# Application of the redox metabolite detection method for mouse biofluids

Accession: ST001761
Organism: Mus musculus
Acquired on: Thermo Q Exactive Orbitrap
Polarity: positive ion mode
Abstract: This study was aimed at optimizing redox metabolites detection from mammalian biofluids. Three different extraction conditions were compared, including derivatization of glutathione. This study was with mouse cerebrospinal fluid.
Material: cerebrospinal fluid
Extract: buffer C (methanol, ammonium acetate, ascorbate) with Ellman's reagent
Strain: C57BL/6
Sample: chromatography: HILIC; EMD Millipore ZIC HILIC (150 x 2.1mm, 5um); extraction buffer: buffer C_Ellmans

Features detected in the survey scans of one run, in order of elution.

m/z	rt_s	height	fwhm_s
665.465	369	2.8e4	22
157.049	369	2.5e4	12
354.123	369	2.5e4	30
155.054	370	8.7e4	18
237.196	370	7.9e4	123
407.184	370	4.6e4	10
133.072	370	4.6e4	21
212.212	370	2.8e4	48
141.139	370	2.4e4	10
142.086	370	2.3e4	51
169.086	370	2.1e4	12
165.051	372	1.4e5	28
784.958	372	1.3e5	19
181.028	372	1.1e5	25
214.984	372	3.9e4	87
164.055	373	3.0e4	31
230.113	373	2.9e4	9
122.096	373	2.5e4	10
528.998	375	9.5e4	12
233.113	375	5.9e4	10
140.002	375	5.1e4	24
170.165	375	4.6e4	85
134.117	375	4.2e4	19
412.063	375	3.9e4	16
197.165	375	2.6e4	13
223.063	375	2.4e4	82
332.005	375	2.4e4	36
111.117	375	2.3e4	34
413.141	376	1.4e5	7
410.968	376	1.4e5	10
198.087	376	1.1e5	9
218.066	376	9.8e4	28
154.050	376	9.8e4	52
245.076	376	9.6e4	10
754.984	376	8.8e4	6
159.092	376	6.2e4	19
127.039	376	5.4e4	30
295.053	376	5.1e4	7
410.073	376	4.9e4	25
492.960	376	4.2e4	7
202.071	376	3.5e4	24
129.139	376	3.3e4	46
452.394	376	3.3e4	12
240.048	376	3.2e4	13
176.092	376	3.1e4	27
158.012	376	2.9e4	16
128.071	376	2.9e4	34
306.300	376	2.8e4	39
155.046	376	2.0e4	13
354.038	377	1.1e5	7
146.060	377	1.0e5	18
201.087	377	7.7e4	9
453.234	377	7.3e4	12
126.055	377	7.1e4	49
273.071	377	5.6e4	9
183.029	377	5.3e4	22
186.040	377	5.1e4	6
319.065	377	4.1e4	7
132.081	377	3.4e4	19
602.995	377	3.2e4	7
214.191	377	2.7e4	13
312.120	379	1.3e5	10
140.044	379	9.5e4	9
137.045	379	8.9e4	13
229.081	379	7.6e4	10
127.050	379	6.0e4	12
144.081	379	5.6e4	13
118.065	379	5.5e4	21
157.072	379	4.5e4	7
155.075	379	4.5e4	9
321.128	379	4.0e4	9
107.065	379	3.9e4	10
237.169	379	3.5e4	80
109.101	379	3.4e4	34
260.076	379	2.8e4	10
360.977	379	2.5e4	12
84.044	380	5.5e4	18
194.102	380	4.0e4	35
326.378	380	3.8e4	45
276.071	380	3.6e4	13
169.133	380	3.5e4	95
275.258	380	2.6e4	69
144.102	380	2.5e4	12
445.119	380	2.4e4	40
510.311	380	2.2e4	22
176.037	382	1.4e5	9
171.076	382	1.2e5	10
234.144	382	1.2e5	10
129.066	382	1.0e5	12
322.295	382	5.8e4	200
90.055	382	5.7e4	15
214.180	382	5.3e4	195
166.097	382	4.4e4	209
184.108	382	4.2e4	21
158.027	382	3.4e4	9
222.112	382	3.2e4	42
126.066	382	3.1e4	16
131.086	382	3.0e4	39
329.159	382	2.9e4	20
759.220	382	2.7e4	57
283.038	382	2.7e4	28
256.175	382	2.4e4	12
196.126	382	2.4e4	19
822.752	382	2.3e4	22
612.999	383	6.4e4	15
147.076	383	4.5e4	15
850.782	383	3.5e4	33
169.170	383	3.4e4	111
167.154	383	3.2e4	75
355.116	383	2.7e4	75
566.941	385	9.5e4	12
559.997	385	4.4e4	18
74.060	385	3.0e4	54
428.084	385	2.8e4	27
714.920	385	2.6e4	8
236.113	385	2.6e4	24
122.060	385	2.4e4	17
252.123	385	2.4e4	25
550.216	385	2.3e4	20
318.950	386	1.3e5	9
143.081	386	4.5e4	32
466.931	386	4.2e4	6
186.944	386	4.1e4	9
329.061	386	3.0e4	9
848.766	386	2.8e4	23
183.102	386	2.8e4	29
247.226	386	2.6e4	96
186.185	386	2.3e4	12
256.092	388	5.6e4	14
364.136	388	2.8e4	75
267.155	388	2.3e4	8
416.214	388	2.1e4	9
314.146	388	1.9e4	12
433.108	389	8.3e4	27
384.978	389	7.3e4	14
358.980	389	5.5e4	95
155.154	389	4.9e4	36
400.305	389	4.3e4	126
186.149	389	4.0e4	254
199.063	389	3.3e4	17
205.082	389	3.2e4	11
930.845	389	3.1e4	39
168.138	389	3.1e4	9
684.611	389	3.1e4	87
278.247	389	3.0e4	14
566.034	389	2.7e4	11
172.141	389	2.6e4	63
213.185	389	2.4e4	9
201.051	389	2.3e4	12
211.180	389	2.2e4	32
425.363	389	1.9e4	17
222.097	391	8.5e4	41
465.376	391	6.1e4	122
121.040	391	6.0e4	20
408.272	391	5.2e4	104
374.062	391	4.3e4	53
140.118	391	3.6e4	247
122.096	391	3.2e4	27
903.817	391	2.8e4	36
186.160	391	2.8e4	39
125.107	391	2.6e4	23
372.318	391	2.6e4	18
279.180	391	2.4e4	27
223.063	392	2.9e4	18
266.074	394	5.2e4	15
542.959	394	3.1e4	12
205.137	394	3.1e4	27
232.081	395	5.4e4	39
539.007	395	3.9e4	14
297.069	395	2.1e4	17
158.045	397	6.0e4	15
118.068	397	3.0e4	89
242.284	397	2.1e4	6
300.201	397	2.1e4	11
451.007	399	1.1e5	51
431.384	399	4.6e4	64
580.322	399	3.5e4	56
632.969	399	3.2e4	27
214.191	399	3.0e4	20
111.055	399	2.9e4	80
336.105	399	2.4e4	17
434.112	399	2.0e4	15
141.139	399	2.0e4	17
193.122	400	2.5e4	78
305.303	400	2.2e4	18
127.112	400	2.2e4	14
203.143	400	2.1e4	11
245.160	402	1.0e5	20
173.165	402	5.6e4	198
261.121	402	4.0e4	126
217.068	402	3.7e4	20
188.129	402	2.9e4	47
195.138	402	2.6e4	29
99.055	402	2.4e4	12
601.522	402	1.9e4	11
246.094	403	7.5e4	20
214.071	403	4.7e4	57
225.196	403	2.9e4	122
127.075	403	2.5e4	18
182.190	405	8.1e4	69
205.118	405	3.9e4	17
244.190	405	3.6e4	79
136.039	405	3.1e4	18
295.128	405	2.8e4	12
306.300	405	2.6e4	39
405.299	405	2.4e4	27
341.396	405	2.2e4	26
238.180	405	2.0e4	36
267.058	406	1.2e5	15
367.143	406	1.0e5	17
227.086	406	6.6e4	20
148.025	406	5.8e4	135
139.018	406	4.8e4	42
261.144	406	4.4e4	12
198.112	406	3.7e4	84
277.179	406	2.9e4	41
109.101	406	2.8e4	12
195.061	406	2.7e4	18
245.076	406	2.7e4	12
358.201	406	2.6e4	29
234.149	406	2.6e4	32
138.091	406	2.6e4	15
158.118	406	2.4e4	15
654.951	406	2.4e4	18
416.214	406	2.0e4	14
152.057	406	2.0e4	11
170.117	406	2.0e4	20
190.071	408	3.2e4	14
476.321	408	3.1e4	79
226.097	408	3.1e4	107
360.977	408	2.6e4	21
200.016	408	2.4e4	14
388.341	408	2.4e4	11
168.138	408	2.4e4	18
249.108	408	2.3e4	18
445.119	408	2.1e4	23
521.381	409	4.2e4	110
387.103	409	3.2e4	54
220.177	409	2.7e4	101
336.016	409	2.3e4	30
314.146	409	2.2e4	27
180.159	409	2.0e4	23
144.987	411	4.8e4	83
141.051	411	4.2e4	89
230.158	411	4.1e4	20
520.436	411	3.5e4	77
306.081	411	3.1e4	15
535.264	411	2.7e4	32
378.996	411	2.5e4	14
303.082	412	1.0e5	18
207.062	412	4.9e4	18
471.104	412	4.1e4	17
176.055	412	3.8e4	18
160.097	412	3.5e4	23
151.050	412	3.4e4	15
550.217	412	2.4e4	15
284.331	412	2.4e4	35
193.159	412	2.3e4	26
244.079	414	1.4e5	44
148.097	414	6.2e4	20
166.107	414	5.9e4	27
181.061	414	5.8e4	15
325.064	414	5.1e4	15
169.061	414	3.4e4	14
404.235	414	3.0e4	130
248.076	414	3.0e4	42
665.465	414	2.5e4	21
449.293	414	2.3e4	17
445.977	414	1.9e4	8
239.063	415	9.0e4	17
685.201	415	3.2e4	74
272.258	417	2.0e4	8
153.066	417	1.9e4	12
186.076	418	6.0e4	50
129.102	418	3.7e4	24
196.980	418	3.5e4	53
280.150	418	2.5e4	11
128.071	418	2.5e4	21
557.246	418	2.5e4	26
280.162	418	2.1e4	9
212.212	418	2.1e4	18
175.071	420	6.9e4	18
155.010	420	4.4e4	14
270.217	420	3.6e4	44
469.017	420	3.4e4	60
273.048	420	3.0e4	21
236.113	420	2.2e4	17
72.081	421	9.8e4	20
322.076	421	3.8e4	47
243.170	423	8.4e4	18
130.086	423	6.5e4	39
229.081	423	6.4e4	17
197.053	423	5.1e4	14
143.040	423	3.1e4	87
311.108	423	2.3e4	12
175.112	423	2.1e4	15
278.087	423	1.9e4	12
196.126	423	1.8e4	21
173.154	424	3.4e4	119
252.123	424	3.2e4	62
126.091	424	2.0e4	14
183.138	424	1.9e4	15
128.953	426	6.8e4	50
457.974	426	2.4e4	15
123.097	427	3.1e4	12
109.101	427	2.3e4	14
228.050	429	4.1e4	23
162.998	430	3.9e4	134
234.982	430	2.9e4	20
193.008	430	2.8e4	51
189.073	430	2.6e4	9
189.148	430	2.1e4	9
193.159	430	2.0e4	9
166.086	432	4.5e4	15
621.438	432	3.3e4	60
103.039	432	3.3e4	26
127.087	432	2.6e4	48
217.107	432	2.2e4	21
205.137	432	2.1e4	18
203.143	432	2.0e4	9
243.965	433	5.3e4	50
123.080	433	2.5e4	90
74.098	435	3.2e4	30
181.122	435	1.9e4	35
156.987	436	7.3e4	68
164.067	436	6.2e4	89
141.091	436	3.9e4	269
246.060	436	2.3e4	27
686.199	436	2.3e4	20
278.247	436	2.1e4	12
79.021	436	2.0e4	29
150.998	438	5.3e4	17
488.300	438	4.8e4	11
380.336	438	4.5e4	57
493.349	438	4.3e4	80
308.279	438	3.5e4	96
280.162	438	2.2e4	29
305.303	438	2.2e4	23
314.146	438	1.9e4	12
115.123	439	9.9e4	65
90.091	439	9.8e4	18
492.404	439	9.1e4	117
118.123	439	7.9e4	24
294.227	439	6.6e4	29
187.071	439	4.3e4	18
129.066	439	4.0e4	39
597.971	439	3.9e4	20
242.124	439	3.7e4	20
202.071	439	3.7e4	18
360.977	439	3.3e4	26
270.315	439	3.1e4	26
159.157	439	2.9e4	59
194.102	439	2.7e4	9
138.091	439	2.7e4	54
157.122	439	2.6e4	62
212.212	439	2.6e4	14
277.179	439	2.5e4	12
142.086	439	2.4e4	54
341.396	439	2.4e4	14
124.089	439	2.3e4	9
252.108	439	2.2e4	12
149.071	439	2.1e4	15
185.154	441	2.2e4	50
354.042	442	3.2e4	24
349.087	444	4.6e4	33
242.284	444	2.0e4	18
422.195	445	1.0e5	23
121.087	445	4.4e4	18
255.038	445	4.1e4	17
181.061	445	3.2e4	20
115.075	445	3.0e4	86
205.137	445	2.3e4	17
261.045	445	2.1e4	8
183.102	447	2.8e4	60
120.089	447	2.0e4	9
257.026	448	5.7e4	21
160.120	448	3.0e4	104
332.061	448	2.8e4	14
158.118	448	2.6e4	56
180.110	448	2.4e4	9
759.220	448	2.2e4	15
147.044	450	1.0e5	20
122.089	450	4.1e4	14
306.300	450	2.8e4	54
332.999	450	2.7e4	41
126.091	450	2.5e4	30
665.465	450	2.5e4	12
156.102	450	2.0e4	11
164.136	450	1.9e4	12
127.076	451	1.2e5	18
150.076	451	1.1e5	24
156.074	451	9.2e4	17
371.315	451	8.6e4	255
219.097	451	7.3e4	20
247.092	451	6.4e4	20
132.065	451	5.7e4	27
173.081	451	4.6e4	23
222.112	451	3.3e4	38
313.127	451	2.9e4	20
193.159	451	2.9e4	14
